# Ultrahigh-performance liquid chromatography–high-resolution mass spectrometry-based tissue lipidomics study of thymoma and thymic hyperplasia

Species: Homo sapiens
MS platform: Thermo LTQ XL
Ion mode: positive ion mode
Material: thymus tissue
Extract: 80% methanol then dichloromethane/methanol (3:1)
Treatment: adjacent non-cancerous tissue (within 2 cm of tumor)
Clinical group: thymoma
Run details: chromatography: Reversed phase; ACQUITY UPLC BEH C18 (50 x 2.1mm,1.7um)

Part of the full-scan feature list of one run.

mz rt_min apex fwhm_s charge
948.710 5.53 6.9e3 18 -
273.493 5.53 5.9e3 7 -
992.736 5.53 5.4e3 26 1
318.942 5.53 5.3e3 14 -
963.766 5.53 5.2e3 16 -
171.149 5.54 3.9e4 322 -
788.520 5.54 2.9e4 12 1
384.934 5.54 2.4e4 10 -
494.564 5.54 1.8e4 10 1
265.008 5.54 1.6e4 12 -
460.267 5.54 1.1e4 63 -
272.937 5.54 8.8e3 8 -
854.624 5.54 7.7e3 12 1
221.060 5.54 7.5e3 25 -
198.732 5.54 5.0e3 15 -
116.143 5.56 3.2e4 221 -
790.556 5.56 1.3e4 24 -
977.745 5.56 7.7e3 34 -
223.148 5.56 7.7e3 22 -
356.939 5.56 7.3e3 13 -
305.078 5.56 6.6e3 7 -
331.339 5.56 5.4e3 28 -
198.729 5.56 5.0e3 5 -
994.752 5.58 6.8e3 12 -
406.916 5.58 6.2e3 13 -
196.154 5.59 6.9e3 28 -
806.619 5.59 5.8e3 14 -
806.502 5.59 5.2e3 10 -
832.582 5.61 3.5e4 9 1
827.660 5.61 1.3e4 9 1
975.727 5.61 7.0e3 14 -
974.726 5.61 6.5e3 35 -
116.126 5.61 5.5e3 35 -
198.734 5.61 5.3e3 26 -
324.216 5.63 3.0e4 57 1
784.546 5.64 2.0e4 13 1
738.504 5.64 1.5e4 8 1
783.559 5.64 7.6e3 6 -
759.559 5.66 7.1e3 15 -
562.517 5.68 1.9e4 8 1
904.587 5.68 1.4e4 15 1
703.572 5.68 1.0e4 13 1
961.750 5.68 6.4e3 34 -
791.560 5.68 5.0e3 26 -
145.169 5.70 6.4e4 269 -
430.407 5.71 1.1e4 39 -
466.532 5.73 1.5e4 7 1
386.376 5.73 5.4e3 9 -
369.351 5.75 6.3e4 8 1
721.583 5.75 2.6e4 7 1
689.587 5.75 5.9e3 7 -
692.519 5.77 8.7e3 10 1
556.564 5.78 1.1e4 9 1
1002.757 5.78 7.1e3 33 -
930.603 5.78 6.2e3 14 -
860.658 5.80 7.3e3 15 1
782.545 5.80 7.3e3 13 1
628.490 5.80 6.5e3 9 1
782.599 5.87 6.7e3 12 1
540.504 5.87 5.7e3 12 -
540.491 5.89 9.5e3 8 1
824.576 5.89 7.2e3 13 -
826.593 5.91 1.8e4 13 1
540.498 5.91 1.2e4 10 1
540.575 5.91 9.2e3 13 1
540.569 5.91 7.6e3 12 1
832.582 5.93 4.1e4 12 1
764.521 5.94 6.1e4 11 1
768.551 5.94 2.7e4 11 1
541.551 5.94 8.5e3 9 -
135.135 5.94 5.2e3 11 -
566.548 5.96 1.4e4 10 1
273.493 5.96 5.3e3 5 -
852.556 5.98 1.1e4 11 1
738.504 6.03 6.8e3 10 -
984.746 6.05 8.2e3 35 -
794.566 6.07 6.7e3 16 1
661.641 6.07 6.3e3 65 -
878.572 6.09 1.2e4 11 1
958.730 6.09 9.3e3 52 1
792.631 6.09 5.0e3 13 -
564.194 6.10 1.4e4 12 1
540.156 6.10 1.3e4 10 1
986.761 6.10 9.9e3 19 -
196.853 6.14 6.5e3 11 -
536.184 6.16 7.7e3 14 1
987.765 6.16 5.7e3 61 -
283.299 6.17 3.6e4 9 1
241.252 6.17 3.1e4 9 1
631.494 6.17 8.2e3 9 1
985.749 6.17 5.5e3 36 -
572.462 6.19 1.0e4 8 1
266.284 6.23 1.5e4 9 -
549.410 6.23 8.9e3 11 1
740.520 6.25 3.2e4 11 1
600.517 6.25 2.9e4 9 1
760.509 6.25 1.4e4 18 1
714.504 6.28 6.8e3 12 1
660.638 6.32 1.4e4 65 -
572.506 6.32 1.2e4 14 -
809.568 6.32 5.4e3 11 -
818.646 6.32 5.0e3 24 -
1024.674 6.35 2.3e4 11 1
167.154 6.37 6.5e3 26 -
832.583 6.39 5.0e4 11 1
858.598 6.39 3.6e4 9 1
770.566 6.39 1.2e4 13 -
834.679 6.41 7.4e3 16 1
778.616 6.43 6.1e3 15 -
494.564 6.43 5.4e3 58 -
792.587 6.45 1.5e4 12 1
806.646 6.45 1.5e4 14 1
963.765 6.45 7.9e3 15 -
832.662 6.45 5.8e3 13 1
950.725 6.45 5.3e3 48 -
808.662 6.46 7.4e3 27 -
850.674 6.46 5.8e3 18 1
988.777 6.48 7.7e3 23 1
510.486 6.52 3.2e4 7 1
555.544 6.52 7.0e3 7 -
750.562 6.54 3.8e4 10 1
602.563 6.55 1.3e4 9 1
907.514 6.57 8.8e3 17 -
775.540 6.57 6.1e3 12 -
703.339 6.57 5.3e3 13 -
703.519 6.59 3.7e4 12 1
703.650 6.59 2.3e4 16 1
703.707 6.59 1.5e4 13 1
703.687 6.59 1.3e4 14 1
703.466 6.59 1.2e4 13 1
704.651 6.59 9.7e3 10 1
703.754 6.59 7.5e3 16 -
704.436 6.59 6.8e3 8 -
841.523 6.59 6.5e3 17 1
703.809 6.59 6.3e3 8 2
703.264 6.59 6.2e3 8 -
725.553 6.60 5.7e4 12 1
715.549 6.60 3.2e4 11 2
704.536 6.60 1.5e4 18 1
1066.832 6.60 1.3e4 8 2
766.571 6.60 7.3e3 15 1
723.047 6.60 7.0e3 7 -
176.146 6.60 6.9e3 16 -
704.457 6.60 5.8e3 14 -
705.373 6.60 5.5e3 10 -
703.983 6.60 5.2e3 7 3
774.539 6.62 2.7e4 13 -
704.618 6.62 2.0e4 13 1
175.896 6.62 1.6e4 16 -
703.850 6.62 1.1e4 7 2
708.554 6.62 9.9e3 8 -
176.021 6.62 8.0e3 9 -
273.493 6.62 7.9e3 18 -
703.792 6.62 7.3e3 9 2
703.321 6.62 5.2e3 10 1
703.905 6.62 5.0e3 5 3
704.598 6.64 5.4e4 14 1
703.369 6.64 1.0e4 8 2
198.733 6.64 7.7e3 7 -
703.303 6.64 5.5e3 14 2
703.627 6.65 4.2e4 10 1
703.529 6.65 3.7e4 12 1
776.577 6.65 1.7e4 12 1
685.563 6.65 9.0e3 14 -
786.523 6.65 7.8e3 27 1
703.290 6.65 7.3e3 8 2
703.897 6.65 6.0e3 6 2
703.251 6.65 5.5e3 10 -
771.570 6.65 5.4e3 20 -
908.517 6.65 5.0e3 13 -
703.398 6.67 8.1e3 13 3
704.495 6.67 6.9e3 7 -
703.868 6.67 6.3e3 10 2
122.125 6.67 5.0e3 19 -
703.452 6.69 1.3e4 14 -
198.740 6.69 5.0e3 7 -
703.699 6.70 1.2e4 7 -
907.679 6.70 7.9e3 10 1
704.665 6.70 7.1e3 16 -
686.569 6.70 5.0e3 14 -
704.510 6.72 6.4e3 4 -
581.560 6.74 2.4e4 7 1
707.556 6.74 6.5e3 9 -
721.583 6.75 4.3e4 11 1
198.734 6.75 8.0e3 20 -
782.632 6.77 3.3e4 13 1
768.589 6.77 9.4e3 14 1
1106.835 6.77 6.4e3 5 -
754.534 6.77 5.2e3 19 -
703.548 6.78 3.6e4 5 -
782.499 6.78 3.1e4 15 -
782.509 6.78 2.8e4 13 1
755.050 6.78 1.1e4 10 2
716.565 6.78 1.0e4 11 1
782.406 6.78 8.6e3 14 -
782.241 6.78 6.2e3 12 2
782.649 6.80 2.6e4 14 1
782.891 6.80 6.3e3 12 1
783.599 6.82 6.4e4 11 1
783.538 6.82 5.8e4 11 1
196.855 6.82 1.5e4 14 -
198.735 6.82 1.0e4 6 -
733.536 6.82 8.1e3 5 -
794.933 6.82 6.6e3 18 -
195.770 6.82 6.0e3 10 -
429.176 6.82 5.7e3 10 -
790.534 6.83 5.0e4 13 1
898.534 6.83 1.9e4 15 1
783.620 6.83 1.8e4 14 1
195.645 6.83 1.7e4 14 2
195.895 6.83 8.3e3 14 -
782.312 6.83 7.3e3 9 2
782.873 6.83 5.5e3 10 -
782.250 6.83 5.1e3 7 -
782.326 6.85 8.6e3 10 3
782.825 6.85 7.4e3 10 -
782.787 6.85 7.3e3 6 -
537.168 6.85 7.3e3 6 -
198.740 6.85 6.4e3 8 -
966.521 6.85 5.2e3 15 -
804.547 6.86 3.0e4 13 1
782.483 6.86 1.9e4 14 1
782.428 6.86 1.1e4 7 -
782.742 6.86 9.7e3 8 1
782.799 6.86 6.5e3 12 -
782.373 6.86 6.2e3 12 3
782.276 6.86 5.4e3 7 -
782.618 6.88 3.5e4 15 -
782.675 6.88 2.5e4 12 1
782.473 6.88 2.1e4 6 1
782.396 6.88 1.0e4 12 3
554.549 6.88 8.8e3 11 1
808.521 6.88 7.2e3 11 -
808.696 6.88 6.8e3 13 -
808.478 6.88 6.7e3 8 -
782.335 6.88 6.6e3 9 2
870.539 6.88 6.2e3 14 -
783.419 6.88 5.5e3 7 3
782.524 6.90 3.2e4 17 1
782.667 6.90 2.0e4 12 1
782.470 6.90 1.9e4 14 1
782.684 6.90 1.3e4 15 1
783.671 6.90 1.1e4 13 1
809.614 6.90 1.1e4 10 1
783.467 6.90 8.9e3 14 3
820.521 6.90 5.6e3 14 -
231.116 6.90 4.9e3 22 -
202.148 6.91 6.3e3 13 -
783.448 6.91 6.0e3 7 -
794.925 6.91 5.1e3 9 -
661.526 6.93 1.8e4 10 1
809.544 6.93 8.7e3 10 -
830.562 6.93 8.4e3 13 1
742.573 6.93 6.9e3 12 1
924.550 6.93 6.2e3 14 -
808.548 6.94 1.9e4 15 1
808.623 6.94 1.9e4 12 1
732.527 6.94 7.5e3 13 -
904.587 6.94 5.5e3 10 -
808.613 6.96 2.2e4 14 1
928.587 6.96 6.0e3 8 -
436.341 6.98 2.7e4 14 -
100.111 6.98 1.2e4 11 -
964.777 6.98 9.5e3 17 1
978.757 6.98 8.7e3 10 -
1006.789 6.98 5.2e3 12 -
990.794 6.99 9.7e3 13 -
936.746 6.99 7.1e3 14 1
810.676 6.99 5.4e3 9 -
324.216 7.01 8.1e3 11 -
1004.772 7.01 7.2e3 16 1
935.734 7.01 5.9e3 13 -
750.563 7.03 1.1e4 9 -
989.780 7.03 6.3e3 17 -
708.509 7.06 1.4e4 17 -
758.390 7.11 1.6e4 12 -
758.338 7.11 1.1e4 16 -
758.915 7.11 6.1e3 6 2
283.018 7.11 5.2e3 125 -
758.652 7.13 3.0e4 18 -
758.355 7.13 1.3e4 16 3
758.184 7.13 7.9e3 13 -
794.551 7.13 7.8e3 9 -
758.947 7.13 7.6e3 14 1
759.077 7.13 5.4e3 9 3
750.568 7.13 5.0e3 10 -
758.110 7.13 5.0e3 9 -
758.478 7.14 3.6e4 14 1
759.480 7.14 2.2e4 15 1
196.853 7.14 1.7e4 8 -
759.461 7.14 1.4e4 13 1
758.869 7.14 1.1e4 14 3
1173.330 7.14 1.1e4 10 -
758.268 7.14 9.2e3 15 1
759.383 7.14 8.8e3 8 3
760.221 7.14 5.4e3 8 3
764.673 7.14 5.0e3 14 -
836.603 7.16 2.1e4 13 1
758.306 7.16 1.3e4 11 2
846.540 7.16 1.2e4 12 -
168.461 7.16 1.2e4 7 -
770.058 7.16 1.1e4 11 -
758.828 7.16 1.1e4 7 2
758.920 7.16 1.1e4 8 2
758.323 7.16 1.0e4 16 2
198.733 7.16 9.5e3 25 -
759.831 7.16 9.4e3 7 -
758.211 7.16 9.0e3 12 -
794.919 7.16 8.9e3 30 -
758.899 7.16 8.8e3 11 3
758.931 7.16 8.3e3 11 3
759.062 7.16 7.9e3 9 1
758.203 7.16 7.5e3 12 -
146.165 7.16 7.1e3 16 -
758.250 7.16 6.7e3 6 -
1008.515 7.16 6.4e3 13 -
759.008 7.16 6.1e3 14 3
759.928 7.16 5.6e3 11 2
780.548 7.17 6.6e4 12 1
196.855 7.17 2.0e4 6 -
189.770 7.17 1.5e4 12 -
758.329 7.17 1.4e4 10 2
758.314 7.17 1.2e4 12 2
168.573 7.17 1.1e4 7 -
1172.326 7.17 1.0e4 14 2
758.890 7.17 9.9e3 6 2
198.728 7.17 9.5e3 11 -
793.550 7.17 9.3e3 12 2
796.522 7.17 8.8e3 13 1
758.861 7.17 8.7e3 7 2
758.140 7.17 8.7e3 8 1
758.290 7.17 8.2e3 15 2
758.176 7.17 8.2e3 14 -
758.192 7.17 8.0e3 15 -
758.165 7.17 8.0e3 7 -
1148.840 7.17 6.4e3 5 -
1186.340 7.17 6.2e3 9 -
760.973 7.17 6.2e3 13 -
760.010 7.17 5.1e3 9 3
837.543 7.19 3.7e4 17 1
189.645 7.19 2.8e4 16 2
759.665 7.19 1.6e4 12 -
189.895 7.19 1.3e4 16 -
758.227 7.19 1.2e4 12 1
758.873 7.19 1.1e4 10 3
758.274 7.19 1.0e4 10 2
198.737 7.19 1.0e4 10 -
758.906 7.19 8.8e3 8 2
758.988 7.19 8.7e3 7 3
758.243 7.19 7.8e3 7 2
757.571 7.19 7.4e3 12 -
1173.831 7.19 7.3e3 7 -
759.102 7.19 6.2e3 11 3
777.538 7.19 5.1e3 13 -
758.496 7.20 5.4e4 10 1
758.470 7.20 3.8e4 15 1
874.535 7.20 3.7e4 14 1
759.639 7.20 3.6e4 9 1
758.664 7.20 3.4e4 16 1
758.430 7.20 2.4e4 9 3
758.364 7.20 1.6e4 12 3
769.556 7.20 1.2e4 15 -
758.298 7.20 1.1e4 10 1
759.425 7.20 1.1e4 8 3
847.543 7.20 8.8e3 7 -
942.522 7.20 8.5e3 11 1
761.000 7.20 7.5e3 12 -
914.527 7.20 6.8e3 11 -
752.541 7.20 5.6e3 11 -
758.976 7.20 5.4e3 12 3
761.253 7.20 5.1e3 13 -
758.625 7.22 5.5e4 14 1
759.618 7.22 2.8e4 17 1
758.437 7.22 2.2e4 15 3
196.858 7.22 2.0e4 6 -
758.347 7.22 1.3e4 12 2
273.493 7.22 1.2e4 17 -
759.705 7.22 1.2e4 12 1
758.844 7.22 1.2e4 13 2
758.282 7.22 1.1e4 12 2
758.087 7.22 8.2e3 8 -
820.581 7.22 7.3e3 9 -
758.237 7.22 6.9e3 16 1
784.499 7.22 6.8e3 11 -
759.875 7.22 6.1e3 7 -
760.765 7.22 5.8e3 9 3
562.517 7.22 5.5e3 15 -
760.925 7.22 5.1e3 6 3
836.540 7.23 6.8e4 19 -
759.545 7.23 6.5e4 6 1
759.533 7.23 5.6e4 15 -
784.614 7.23 3.2e4 13 -
564.533 7.23 2.0e4 12 1
283.741 7.23 1.6e4 23 -
717.589 7.23 1.6e4 12 1
759.656 7.23 1.6e4 15 -
788.592 7.23 1.1e4 14 -
758.257 7.23 9.7e3 11 2
758.152 7.23 7.6e3 16 -
758.961 7.23 7.5e3 13 -
